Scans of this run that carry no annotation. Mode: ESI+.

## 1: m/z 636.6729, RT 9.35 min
{"ions": [[636.6650, 999], [619.6323, 19], [618.6528, 157], [578.6260, 52], [549.5803, 211], [548.5751, 31], [368.3909, 42], [286.3114, 19], [268.2979, 105], [88.1132, 20]]}

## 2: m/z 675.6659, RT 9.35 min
{"ions": [[675.6642, 126], [658.6355, 31], [640.6262, 999], [360.3513, 159]]}

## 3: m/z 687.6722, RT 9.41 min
{"ions": [[687.6724, 999], [392.2856, 289], [391.2854, 214], [350.3394, 90], [338.3430, 98], [280.1664, 68], [279.1586, 102], [167.0377, 46], [150.0275, 57], [149.0232, 161]]}

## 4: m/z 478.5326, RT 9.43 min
{"ions": [[478.5330, 610], [88.1132, 999]]}

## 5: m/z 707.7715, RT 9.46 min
{"ions": [[707.7714, 414], [705.5215, 75], [690.6977, 44], [620.6707, 999], [606.6432, 78], [429.4662, 54], [428.4840, 55], [427.4709, 73], [184.0779, 60], [88.1121, 63]]}

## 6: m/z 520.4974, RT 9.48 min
{"ions": [[503.3411, 140], [503.3014, 140], [443.2702, 88], [426.4651, 999], [356.3900, 79], [270.3144, 51], [179.1105, 28], [102.1310, 63], [88.1141, 59], [59.0627, 203]]}

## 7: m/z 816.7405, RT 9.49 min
{"ions": [[799.6213, 76], [781.5912, 28], [631.5599, 67], [481.5443, 29], [480.5501, 55], [480.5240, 44], [426.4636, 999], [392.2934, 26], [185.0745, 70], [184.0730, 605]]}

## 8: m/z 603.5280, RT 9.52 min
{"ions": [[603.5340, 999], [585.6074, 9], [480.5498, 673], [135.1103, 9]]}

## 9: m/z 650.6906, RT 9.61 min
{"ions": [[650.6913, 999], [648.6102, 13], [592.6384, 992], [59.0636, 141]]}

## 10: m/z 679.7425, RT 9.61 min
{"ions": [[679.7428, 234], [592.6381, 999], [88.1135, 105]]}

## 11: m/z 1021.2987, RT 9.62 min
{"ions": [[1021.3068, 999], [1003.8710, 34], [1002.8697, 63], [1002.8453, 10], [602.6004, 24], [595.6533, 9], [592.6502, 18], [427.4605, 20], [264.2717, 19], [59.0633, 27]]}

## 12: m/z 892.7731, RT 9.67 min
{"ions": [[892.7606, 999], [875.7083, 79], [857.7061, 152], [827.6620, 86], [619.5312, 118], [614.6165, 238], [597.4948, 80], [593.5180, 63], [577.5154, 98], [301.1399, 208]]}

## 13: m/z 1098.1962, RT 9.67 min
{"ions": [[1098.1978, 349], [1079.9143, 41], [506.5643, 999], [505.5425, 28], [494.5568, 14]]}

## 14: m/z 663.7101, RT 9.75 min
{"ions": [[663.7147, 662], [646.6446, 51], [617.6801, 33], [607.3908, 978], [605.6537, 46], [576.5955, 44], [551.3295, 905], [495.2664, 999], [439.2040, 269], [383.1447, 89]]}

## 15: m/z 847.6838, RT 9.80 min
{"ions": [[847.6766, 999], [829.7062, 6], [760.5824, 14], [662.6130, 206], [661.6089, 18], [567.4382, 8], [353.2861, 5], [184.0707, 7]]}

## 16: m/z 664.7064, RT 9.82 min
{"ions": [[664.7011, 999], [647.6608, 165], [629.6669, 103], [608.3901, 681], [606.6524, 617], [552.3291, 562], [551.3262, 165], [496.2709, 575], [495.2680, 192], [439.2051, 80]]}

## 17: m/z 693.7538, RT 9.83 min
{"ions": [[693.7525, 550], [635.6851, 113], [606.6534, 999], [592.6417, 125], [578.5197, 325], [415.2720, 119], [414.2777, 118], [302.1440, 99], [284.2986, 98], [88.1136, 119]]}

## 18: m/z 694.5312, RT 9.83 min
{"ions": [[677.6682, 44], [607.6492, 166], [606.6295, 23], [593.6237, 28], [579.5345, 999], [577.6774, 23], [416.2760, 46], [415.2820, 42], [340.3595, 10], [253.2484, 12]]}

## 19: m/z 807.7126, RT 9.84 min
{"ions": [[807.7061, 999], [797.6746, 77], [772.6564, 20], [772.6230, 33], [553.5134, 22], [553.4520, 17], [547.4751, 72], [536.4785, 22], [184.0722, 47], [59.0640, 31]]}

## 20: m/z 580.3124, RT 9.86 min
{"ions": [[563.5538, 26], [522.5855, 11], [522.5583, 16], [494.5677, 34], [426.4298, 13], [302.1441, 902], [301.1393, 999]]}

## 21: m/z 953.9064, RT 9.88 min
{"ions": [[953.9074, 999], [907.7308, 36], [853.6473, 17], [848.7993, 465], [846.5416, 45], [808.6459, 23], [795.6089, 30], [792.7283, 82], [767.6275, 16], [766.5869, 14]]}

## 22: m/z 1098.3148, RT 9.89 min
{"ions": [[1098.3209, 999], [1062.8927, 22], [508.5745, 20], [506.5485, 30], [59.0631, 24]]}

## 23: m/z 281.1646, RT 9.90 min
{"ions": [[281.1649, 216], [207.0911, 175], [206.0875, 61], [205.0857, 37], [151.0284, 999], [150.0258, 801], [149.0235, 582], [123.0335, 39], [122.0335, 36], [121.0300, 41]]}

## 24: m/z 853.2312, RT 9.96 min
{"ions": [[853.2306, 999], [613.8903, 161], [612.9057, 75], [612.8774, 148], [612.8524, 40], [611.8856, 36], [549.7733, 202], [548.7780, 388], [508.5987, 49], [508.5739, 210]]}

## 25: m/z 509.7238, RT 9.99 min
{"ions": [[507.9634, 999], [285.3342, 373], [284.3308, 310], [257.3026, 292], [256.2989, 307]]}

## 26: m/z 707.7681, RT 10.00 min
{"ions": [[707.7665, 901], [649.7036, 21], [620.6669, 999], [606.6536, 77], [592.5510, 19], [510.5851, 18], [509.5873, 126], [508.5870, 53], [508.5662, 19], [88.1135, 68]]}

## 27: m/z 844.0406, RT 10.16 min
{"ions": [[825.8452, 483], [785.7872, 706], [582.5277, 406], [565.6285, 999], [550.4872, 887], [549.4771, 591], [548.4800, 393], [534.5956, 583]]}

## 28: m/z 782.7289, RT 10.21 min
{"ions": [[782.7269, 999], [723.4933, 101], [602.5942, 70], [599.4995, 119], [551.4982, 85], [537.4849, 265], [523.4725, 255], [509.4551, 402], [495.4349, 77], [184.0735, 79]]}

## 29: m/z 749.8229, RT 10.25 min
{"ions": [[749.8136, 879], [662.7141, 41], [648.6990, 999], [646.6234, 27], [340.3604, 14], [102.1284, 225]]}

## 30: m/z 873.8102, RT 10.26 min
{"ions": [[856.7430, 644], [602.5210, 616], [601.5163, 277], [600.5051, 904], [599.5013, 397], [578.5198, 537], [576.5051, 999], [575.5002, 538], [574.4893, 918], [573.4854, 443]]}

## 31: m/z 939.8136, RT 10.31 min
{"ions": [[939.8102, 999], [904.8887, 36], [904.8506, 76], [903.7297, 26], [903.7048, 19], [879.6863, 16], [854.7280, 628], [853.6971, 20], [549.6166, 62], [59.0630, 38]]}

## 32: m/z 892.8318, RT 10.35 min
{"ions": [[892.8237, 999], [875.7335, 12], [875.6970, 14], [857.7053, 61], [845.6606, 20], [827.6564, 50], [575.3799, 15], [536.6124, 16], [88.1123, 123], [59.0631, 16]]}

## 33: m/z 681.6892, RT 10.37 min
{"ions": [[681.6866, 545], [664.4565, 999], [637.7039, 61], [608.3895, 210], [552.3188, 151], [496.2662, 183], [495.2540, 69], [340.3993, 83], [338.3791, 967], [282.3175, 622]]}

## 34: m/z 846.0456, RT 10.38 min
{"ions": [[827.7073, 139], [661.6160, 166], [575.5016, 348], [537.6223, 168], [536.6089, 999], [337.2704, 30], [184.0728, 131]]}

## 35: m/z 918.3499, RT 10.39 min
{"ions": [[918.3493, 863], [915.4193, 39], [615.8927, 59], [615.5199, 41], [614.8977, 339], [613.8896, 999], [612.8843, 343], [611.9129, 50]]}

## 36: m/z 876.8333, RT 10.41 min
{"ions": [[859.7635, 243], [605.5392, 294], [604.5353, 253], [603.5261, 768], [602.5225, 606], [579.5248, 536], [578.5222, 499], [577.5108, 999], [576.5067, 862], [575.5030, 306]]}

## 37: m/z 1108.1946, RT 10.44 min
{"ions": [[1108.1949, 999], [1090.0083, 16], [1089.9718, 25], [924.2774, 12], [922.3026, 15], [922.2741, 12], [536.6680, 11], [536.6124, 965]]}

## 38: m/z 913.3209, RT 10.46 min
{"ions": [[913.3199, 999], [905.7573, 7], [614.8975, 6], [613.8890, 38], [612.8847, 102], [611.8779, 157], [610.8726, 232], [609.8666, 284], [608.8590, 235], [607.8596, 24]]}

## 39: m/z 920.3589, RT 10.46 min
{"ions": [[616.8958, 40], [615.8975, 999], [614.8945, 887], [613.8903, 339]]}

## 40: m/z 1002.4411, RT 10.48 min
{"ions": [[1002.4408, 999], [920.2844, 559], [917.3018, 22], [917.2620, 67], [703.5793, 97], [653.5349, 31], [651.5500, 12], [648.8542, 31], [103.0869, 17], [102.1300, 128]]}

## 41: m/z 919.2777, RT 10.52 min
{"ions": [[615.8968, 61], [614.8954, 999], [613.8912, 581], [612.8849, 43]]}

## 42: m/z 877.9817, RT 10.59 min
{"ions": [[860.7748, 124], [606.5507, 161], [605.5496, 75], [604.5352, 806], [603.5315, 533], [580.5335, 88], [578.5184, 999], [577.5153, 729], [576.5042, 223], [575.5014, 124]]}

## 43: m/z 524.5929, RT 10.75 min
{"ions": [[370.4055, 128], [356.3894, 358], [338.3826, 25], [328.3581, 999], [327.3185, 10], [310.3465, 32], [282.3100, 12]]}

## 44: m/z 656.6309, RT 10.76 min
{"ions": [[656.6380, 999], [639.4326, 64], [591.3891, 172], [591.3674, 222], [590.6686, 121], [495.4390, 168], [439.3691, 220], [376.3510, 171], [320.2965, 300], [309.0450, 308]]}

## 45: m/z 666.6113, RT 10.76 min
{"ions": [[666.6152, 284], [649.4050, 17], [648.6301, 26], [565.6457, 999], [564.6401, 211], [369.3508, 596], [287.2783, 14], [264.2677, 11], [161.1307, 17], [147.1190, 16]]}

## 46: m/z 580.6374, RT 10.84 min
{"ions": [[580.6431, 999], [578.7919, 5], [302.1449, 119], [301.1402, 122], [300.3255, 44], [284.3316, 27], [282.3148, 27], [216.2311, 7]]}

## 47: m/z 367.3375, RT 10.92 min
{"ions": [[367.3374, 207], [322.3092, 28], [280.0990, 12], [161.1322, 12], [159.1166, 11], [135.1167, 11], [89.1162, 358], [88.1131, 999]]}

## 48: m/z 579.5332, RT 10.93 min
{"ions": [[579.5330, 310], [301.1411, 999]]}

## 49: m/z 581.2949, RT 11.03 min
{"ions": [[581.3018, 73], [303.1452, 92], [302.1416, 146], [301.3278, 605], [301.1406, 89], [300.3254, 999]]}

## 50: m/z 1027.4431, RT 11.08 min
{"ions": [[902.3501, 19], [760.0192, 115], [759.0109, 20], [635.9404, 104], [634.9304, 999], [633.9281, 139], [632.9197, 16], [616.9261, 10], [509.8515, 12], [225.1960, 18]]}

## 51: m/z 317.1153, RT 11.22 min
{"ions": [[317.1149, 999], [300.2501, 22], [300.1435, 23], [282.2538, 19], [256.9708, 80], [256.9586, 18], [246.2264, 40], [128.9482, 62], [102.1254, 16], [88.1137, 23]]}

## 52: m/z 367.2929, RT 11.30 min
{"ions": [[322.3086, 30], [280.0934, 12], [89.1161, 349], [88.1130, 999]]}

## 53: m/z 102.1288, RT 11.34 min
{"ions": [[102.1278, 999], [84.0804, 9], [74.0986, 66], [72.0824, 20], [61.0676, 10], [60.0837, 311], [60.0472, 734], [58.0677, 98], [57.0735, 22], [53.0054, 8]]}

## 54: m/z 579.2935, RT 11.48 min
{"ions": [[579.2927, 194], [301.1406, 999]]}

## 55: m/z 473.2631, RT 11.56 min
{"ions": [[473.2643, 999], [456.3623, 43], [414.2771, 58], [413.2650, 327], [368.9059, 35], [361.1986, 34], [357.1445, 82], [301.1381, 49], [226.9948, 36], [59.0626, 130]]}

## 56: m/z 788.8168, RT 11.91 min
{"ions": [[788.8224, 999], [603.5345, 111], [548.5781, 14], [520.5458, 44], [492.5553, 10], [398.2962, 10], [184.0727, 77]]}

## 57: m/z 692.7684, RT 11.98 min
{"ions": [[692.7624, 999], [577.5175, 223], [414.2685, 780], [413.2646, 519], [328.3589, 39], [302.1441, 161], [301.1406, 239], [300.3250, 45], [286.3079, 37], [282.3156, 61]]}

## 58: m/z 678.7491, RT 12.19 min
{"ions": [[678.7473, 741], [661.4526, 13], [356.3878, 999], [338.3778, 24]]}

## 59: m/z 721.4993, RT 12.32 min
{"ions": [[721.5005, 999], [703.4316, 10], [606.5558, 50], [580.5413, 43], [451.2246, 10], [397.2707, 20], [300.3262, 23], [273.2984, 14], [272.2952, 36], [59.0631, 15]]}

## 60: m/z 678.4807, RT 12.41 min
{"ions": [[678.4782, 999], [661.4483, 101], [580.5367, 23], [563.5427, 15], [548.6199, 14], [356.3883, 106], [317.2548, 17], [291.2415, 15], [282.3149, 14], [177.1117, 14]]}

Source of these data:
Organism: Mus musculus
Sample: time: 16 weeks of age; treatment: control diet; strain: C57BL/6; material: dorsal root ganglia
Data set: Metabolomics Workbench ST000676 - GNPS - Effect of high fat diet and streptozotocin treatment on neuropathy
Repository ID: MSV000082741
